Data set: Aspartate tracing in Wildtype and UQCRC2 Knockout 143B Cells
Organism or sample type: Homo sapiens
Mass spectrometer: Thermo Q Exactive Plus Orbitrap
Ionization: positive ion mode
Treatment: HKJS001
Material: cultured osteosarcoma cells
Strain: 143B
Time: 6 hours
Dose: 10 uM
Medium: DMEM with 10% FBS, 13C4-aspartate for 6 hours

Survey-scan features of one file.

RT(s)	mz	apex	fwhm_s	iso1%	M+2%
584	185.117	3.9e4	16	-	-
584	498.808	3.5e4	10	-	-
584	202.122	2.5e4	10	-	-
585	456.839	8.5e4	28	-	-
585	283.018	5.7e4	19	-	-
585	611.183	3.9e4	55	-	-
585	199.096	3.4e4	33	-	-
585	206.154	3.3e4	68	-	-
585	135.117	2.9e4	16	-	-
585	501.949	2.8e4	10	-	-
586	461.917	8.5e4	16	-	-
586	283.190	4.0e4	44	-	-
586	388.253	3.7e4	38	-	-
586	124.052	3.6e4	22	-	-
586	206.117	3.2e4	12	-	-
588	556.792	7.5e4	13	-	-
588	267.064	7.1e4	15	-	-
588	476.826	5.5e4	17	-	-
588	209.059	4.6e4	17	-	-
588	654.768	4.6e4	10	-	-
588	415.884	3.7e4	19	-	-
588	171.101	3.5e4	7	-	-
588	316.894	3.3e4	9	-	-
588	214.180	2.8e4	13	-	-
589	134.027	2.1e5	15	-	-
589	438.842	1.9e5	17	-	-
589	578.774	4.8e4	13	-	-
589	151.112	3.7e4	33	-	-
589	235.004	3.6e4	10	-	-
589	176.093	2.9e4	23	-	-
591	278.994	2.3e5	17	-	-
591	335.073	2.0e5	13	-	-
591	245.056	1.9e5	20	-	-
591	376.970	1.3e5	16	-	-
591	638.927	7.8e4	13	-	-
591	109.029	6.6e4	17	-	-
591	378.966	5.7e4	17	-	-
591	262.139	5.4e4	17	-	-
591	396.860	5.3e4	19	-	-
591	290.145	5.0e4	17	-	-
591	474.947	4.1e4	13	-	-
591	213.184	3.3e4	13	-	-
591	398.952	3.2e4	10	-	-
591	110.097	3.2e4	15	-	-
592	280.989	9.6e4	17	-	-
592	171.100	5.4e4	74	-	-
592	262.073	5.2e4	10	-	-
592	171.005	3.4e4	9	-	-
592	141.102	3.3e4	16	-	-
592	173.074	3.2e4	16	-	-
594	184.048	7.4e4	15	-	-
594	243.026	5.3e4	25	-	-
594	125.096	4.6e4	54	-	-
594	284.961	3.8e4	54	-	-
594	136.084	3.7e4	17	-	-
594	123.117	3.5e4	57	-	-
594	237.184	3.4e4	33	-	-
595	228.123	5.7e4	207	-	-
595	173.155	3.3e4	45	-	-
595	308.072	3.2e4	41	-	-
597	256.927	9.9e4	26	-	-
597	304.161	4.9e4	16	-	-
597	194.154	4.8e4	92	-	-
597	293.907	2.3e4	9	-	-
598	725.924	7.3e4	16	-	-
598	228.195	5.1e4	420	-	-
598	292.102	4.9e4	10	-	-
598	216.123	3.6e4	119	-	-
598	182.081	2.6e4	15	-	-
598	123.051	2.4e4	29	-	-
599	205.154	5.5e4	22	-	-
599	282.279	4.0e4	22	-	-
599	139.086	2.6e4	10	-	-
601	276.155	7.4e4	13	-	-
601	88.073	6.7e4	26	-	-
601	198.128	5.9e4	51	-	-
601	273.036	5.4e4	15	-	-
601	90.018	4.2e4	106	-	-
601	213.112	4.1e4	57	-	-
601	206.190	2.9e4	12	-	-
602	627.948	8.6e4	16	-	-
602	529.986	5.9e4	28	-	-
602	530.973	5.6e4	17	-	-
602	567.968	4.0e4	12	-	-
602	177.091	3.7e4	36	-	-
602	101.108	3.3e4	19	-	-
604	205.082	1.4e5	13	-	-
604	295.226	4.2e4	41	-	-
604	283.263	3.4e4	25	-	-
604	570.998	3.3e4	12	-	-
604	97.040	3.3e4	25	-	-
604	162.022	3.2e4	29	-	-
604	163.123	2.9e4	12	-	-
605	124.041	6.2e4	31	-	-
605	222.148	3.7e4	41	-	-
605	200.128	3.1e4	49	-	-
607	529.969	1.5e5	20	-	-
607	244.066	5.8e4	17	-	-
607	403.939	5.2e4	13	-	-
607	693.010	4.2e4	10	-	-
